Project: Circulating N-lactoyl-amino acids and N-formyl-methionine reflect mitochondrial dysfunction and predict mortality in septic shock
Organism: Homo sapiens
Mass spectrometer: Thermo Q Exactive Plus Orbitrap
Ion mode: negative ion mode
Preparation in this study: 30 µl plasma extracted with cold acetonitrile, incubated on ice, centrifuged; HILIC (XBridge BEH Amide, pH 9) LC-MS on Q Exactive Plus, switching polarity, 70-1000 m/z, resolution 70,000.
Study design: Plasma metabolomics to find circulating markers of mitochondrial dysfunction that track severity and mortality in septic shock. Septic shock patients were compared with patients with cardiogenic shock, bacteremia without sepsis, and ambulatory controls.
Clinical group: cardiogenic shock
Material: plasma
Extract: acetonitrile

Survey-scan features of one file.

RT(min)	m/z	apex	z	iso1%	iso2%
12.17	118.999	1.3e4	-	-	-
12.17	117.030	1.0e4	-	-	-
12.17	320.914	9.1e3	-	-	-
12.17	146.046	9.1e3	-	-	-
12.17	144.057	8.2e3	-	-	-
12.19	172.883	1.7e4	-	-	-
12.19	116.933	1.4e4	-	-	-
12.19	188.998	1.2e4	-	-	-
12.19	104.036	1.2e4	-	-	-
12.19	141.056	8.6e3	-	-	-
12.19	164.035	8.2e3	-	-	-
12.21	492.991	9.4e3	-	-	-
12.21	255.961	9.1e3	-	-	-
12.23	115.023	1.2e4	-	-	-
12.23	116.887	1.2e4	-	-	-
12.26	194.816	1.3e4	-	-	-
12.26	173.962	1.1e4	-	-	-
12.26	124.052	1.0e4	-	-	-
12.28	330.034	1.1e4	-	-	-
12.28	123.028	1.0e4	-	-	-
12.28	159.103	1.0e4	-	-	-
12.28	164.047	8.8e3	-	-	-
12.28	145.014	8.4e3	-	-	-
12.30	195.910	1.4e4	-	-	-
12.30	212.929	1.2e4	-	-	-
12.30	142.041	1.1e4	-	-	-
12.30	306.925	1.0e4	-	-	-
12.30	138.911	9.9e3	-	-	-
12.32	228.009	1.2e4	-	-	-
12.32	180.840	1.2e4	-	-	-
12.32	131.046	9.6e3	-	-	-
12.32	426.961	9.0e3	-	-	-
12.32	190.073	8.6e3	-	-	-
12.34	254.914	1.1e4	-	-	-
12.34	215.994	9.3e3	-	-	-
12.34	155.071	8.6e3	-	-	-
12.37	149.009	1.1e4	-	-	-
12.37	183.005	9.8e3	-	-	-
12.37	272.895	9.5e3	-	-	-
12.39	141.092	1.2e4	-	-	-
12.41	116.983	1.1e4	-	-	-
12.41	302.948	1.1e4	-	-	-
12.41	430.836	9.3e3	-	-	-
12.41	148.973	8.1e3	-	-	-
12.43	161.036	7.3e3	-	-	-
12.45	154.928	1.1e4	-	-	-
12.45	191.029	1.0e4	-	-	-
12.45	116.046	9.9e3	-	-	-
12.45	102.028	9.8e3	-	-	-
12.45	176.944	8.8e3	-	-	-
12.48	194.818	1.9e4	-	-	-
12.48	172.885	1.6e4	-	-	-
12.48	100.023	1.3e4	-	-	-
12.48	167.046	9.8e3	-	-	-
12.48	140.962	9.7e3	-	-	-
12.50	134.944	9.7e3	-	-	-
12.54	103.022	1.2e4	-	-	-
12.54	448.989	1.0e4	-	-	-
12.54	158.127	9.6e3	-	-	-
12.54	82.954	9.4e3	-	-	-
12.54	163.040	7.4e3	-	-	-
12.56	189.041	1.1e4	-	-	-
12.56	342.000	1.0e4	-	-	-
12.56	176.951	9.8e3	-	-	-
12.59	348.935	8.9e3	-	-	-
12.61	175.947	1.1e4	-	-	-
12.61	148.973	8.0e3	-	-	-
12.63	203.056	1.1e4	-	-	-
12.63	352.938	8.8e3	-	-	-
12.65	98.967	1.0e4	-	-	-
12.65	82.030	9.3e3	-	-	-
12.65	201.990	8.7e3	-	-	-
12.67	366.886	1.0e4	-	-	-
12.70	234.929	9.2e3	-	-	-
12.70	141.072	9.1e3	-	-	-
12.70	112.023	8.6e3	-	-	-
12.74	127.076	1.2e4	-	-	-
12.74	267.091	9.2e3	-	-	-
12.74	335.902	9.0e3	-	-	-
12.74	158.046	8.8e3	-	-	-
12.76	193.035	1.3e4	-	-	-
12.76	412.993	9.7e3	-	-	-
12.78	124.052	9.5e3	-	-	-
12.81	196.895	1.4e4	-	-	-
12.81	185.082	1.0e4	-	-	-
12.81	173.962	9.7e3	-	-	-
12.81	294.993	9.2e3	-	-	-
12.81	200.945	8.6e3	-	-	-
12.81	73.013	8.4e3	-	-	-
12.81	126.936	7.5e3	-	-	-
12.83	141.067	8.2e3	-	-	-
12.83	283.029	8.1e3	-	-	-
12.87	159.030	1.3e4	-	-	-
12.87	348.866	1.2e4	-	-	-
12.87	164.035	8.4e3	-	-	-
12.89	123.028	1.1e4	-	-	-
12.89	111.045	9.9e3	-	-	-
12.89	257.925	8.3e3	-	-	-
12.94	125.024	1.2e4	-	-	-
12.94	131.046	1.1e4	-	-	-
12.94	306.027	8.8e3	-	-	-
12.94	162.056	8.0e3	-	-	-
12.96	418.968	1.1e4	-	-	-
12.98	403.000	1.2e4	-	-	-
12.98	145.087	1.1e4	-	-	-
12.98	175.062	9.7e3	-	-	-
13.00	145.014	7.9e3	-	-	-
13.03	330.990	1.1e4	-	-	-
13.03	140.962	9.9e3	-	-	-
13.03	156.921	8.8e3	-	-	-
13.05	116.046	8.4e3	-	-	-
13.05	146.046	7.3e3	-	-	-
13.07	198.932	9.6e3	-	-	-
13.07	117.933	7.5e3	-	-	-
13.09	141.092	1.0e4	-	-	-
13.09	197.998	9.9e3	-	-	-
13.14	266.909	1.3e4	-	-	-
13.14	144.020	9.6e3	-	-	-
13.14	169.062	8.6e3	-	-	-
13.16	392.908	1.1e4	-	-	-
13.16	210.972	9.8e3	-	-	-
13.16	325.967	9.1e3	-	-	-
13.16	96.029	8.4e3	-	-	-
13.16	115.023	8.3e3	-	-	-
13.18	141.011	1.5e4	-	-	-
13.18	178.843	1.2e4	-	-	-
13.18	306.027	1.1e4	-	-	-
13.18	272.868	9.1e3	-	-	-
13.18	172.062	9.0e3	-	-	-
13.18	82.030	8.2e3	-	-	-
13.20	73.013	1.2e4	-	-	-
13.20	152.035	1.1e4	-	-	-
13.20	159.103	1.0e4	-	-	-
13.20	141.056	9.0e3	-	-	-
13.20	218.942	8.5e3	-	-	-
13.22	118.999	8.8e3	-	-	-
13.22	215.994	8.6e3	-	-	-
13.27	117.030	1.3e4	-	-	-
13.27	124.052	9.9e3	-	-	-
13.27	295.005	9.0e3	-	-	-
13.31	236.871	1.4e4	-	-	-
13.31	179.056	1.3e4	-	-	-
13.31	234.958	1.3e4	-	-	-
13.31	283.029	1.1e4	-	-	-
13.31	198.901	1.0e4	-	-	-
13.33	164.047	8.2e3	-	-	-
13.35	275.880	2.2e4	-	-	-
13.35	149.009	1.3e4	-	-	-
13.35	440.949	1.1e4	-	-	-
13.35	360.990	1.1e4	-	-	-
13.35	198.918	8.4e3	-	-	-
13.38	136.892	1.9e4	-	-	-
13.38	433.015	1.1e4	-	-	-
13.38	131.046	9.0e3	-	-	-
13.38	148.973	8.4e3	-	-	-
13.38	300.968	7.6e3	-	-	-
13.40	346.879	9.5e3	-	-	-
13.40	191.029	9.2e3	-	-	-
13.42	369.871	1.4e4	-	-	-
13.42	84.991	1.0e4	-	-	-
13.42	116.983	1.0e4	-	-	-
13.42	294.993	9.7e3	-	-	-
13.42	191.011	9.6e3	-	-	-
13.44	175.946	1.3e4	-	-	-
13.44	332.850	1.2e4	-	-	-
13.44	352.938	1.1e4	-	-	-
13.44	274.906	1.1e4	-	-	-
13.44	93.035	1.1e4	-	-	-
13.44	104.036	1.0e4	-	-	-
13.46	141.067	1.0e4	-	-	-
13.46	198.932	1.0e4	-	-	-
13.46	218.007	8.4e3	-	-	-
13.51	333.858	2.1e4	-	-	-
13.51	118.999	1.3e4	-	-	-
13.53	138.910	1.2e4	-	-	-
13.53	212.989	1.0e4	-	-	-
13.53	169.062	9.6e3	-	-	-
13.53	115.023	9.2e3	-	-	-
13.55	274.889	2.1e4	-	-	-
13.55	176.936	1.9e4	-	-	-
13.55	194.989	1.3e4	-	-	-
13.55	117.030	1.1e4	-	-	-
13.55	330.990	1.1e4	-	-	-
13.57	145.014	9.8e3	-	-	-
13.57	380.935	8.7e3	-	-	-
13.57	82.954	8.5e3	-	-	-
13.57	109.029	7.9e3	-	-	-
13.59	506.815	1.3e4	-	-	-
13.59	189.041	1.3e4	-	-	-
13.59	372.866	1.2e4	-	-	-
13.59	312.891	9.6e3	-	-	-
13.62	267.917	2.0e4	-	-	-
13.64	142.975	2.2e4	-	-	-
13.64	156.921	8.7e3	-	-	-
13.66	256.880	1.7e4	-	-	-
13.66	381.009	1.6e4	-	-	-
13.66	238.950	1.2e4	-	-	-
13.66	95.980	1.1e4	-	-	-
13.66	156.030	1.1e4	-	-	-
13.68	132.982	1.4e4	-	-	-
